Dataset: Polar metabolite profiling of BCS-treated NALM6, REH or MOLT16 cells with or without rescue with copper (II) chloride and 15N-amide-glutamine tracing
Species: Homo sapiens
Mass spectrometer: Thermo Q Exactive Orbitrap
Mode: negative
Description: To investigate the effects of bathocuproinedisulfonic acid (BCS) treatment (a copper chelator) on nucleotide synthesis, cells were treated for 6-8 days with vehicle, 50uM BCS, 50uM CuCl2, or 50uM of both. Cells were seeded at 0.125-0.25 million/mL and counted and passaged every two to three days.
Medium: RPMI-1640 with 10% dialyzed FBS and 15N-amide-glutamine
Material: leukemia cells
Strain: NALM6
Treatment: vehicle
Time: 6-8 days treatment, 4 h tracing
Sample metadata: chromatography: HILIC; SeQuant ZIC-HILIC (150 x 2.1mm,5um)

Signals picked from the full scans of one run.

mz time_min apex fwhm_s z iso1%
410.960 9.73 4.7e5 3 - -
350.976 9.73 4.7e5 4 - -
261.981 9.73 4.3e5 3 - -
426.071 9.73 4.1e5 4 - -
362.042 9.73 4.0e5 4 - -
337.059 9.73 3.8e5 4 - -
357.027 9.73 3.7e5 4 - -
189.005 9.73 3.6e5 6 - -
353.053 9.73 3.5e5 4 - -
578.032 9.73 3.4e5 4 - -
242.177 9.73 3.4e5 5 - -
197.008 9.73 3.3e5 10 - -
275.014 9.73 3.3e5 4 - -
391.069 9.73 3.3e5 4 - -
293.176 9.73 3.3e5 5 - -
362.054 9.73 3.3e5 4 - -
366.068 9.73 3.3e5 9 - -
383.065 9.73 3.1e5 4 - -
335.063 9.73 3.1e5 4 - -
380.052 9.73 3.0e5 4 - -
130.053 9.73 2.9e5 9 - -
206.031 9.73 2.8e5 19 - -
228.013 9.73 2.7e5 5 - -
379.033 9.73 2.7e5 4 - -
362.994 9.73 2.5e5 4 - -
345.028 9.73 2.5e5 4 - -
127.053 9.73 2.5e5 6 - -
333.068 9.73 2.5e5 4 - -
407.063 9.73 2.5e5 4 - -
425.087 9.73 2.4e5 4 - -
477.070 9.73 2.4e5 4 - -
333.047 9.73 2.4e5 4 - -
159.031 9.73 2.4e5 9 - -
162.042 9.73 2.4e5 6 - -
274.057 9.73 2.3e5 4 - -
160.027 9.73 2.2e5 28 - -
302.052 9.73 2.2e5 8 - -
193.009 9.73 2.2e5 6 - -
389.034 9.73 2.1e5 4 - -
277.944 9.73 2.0e5 3 - -
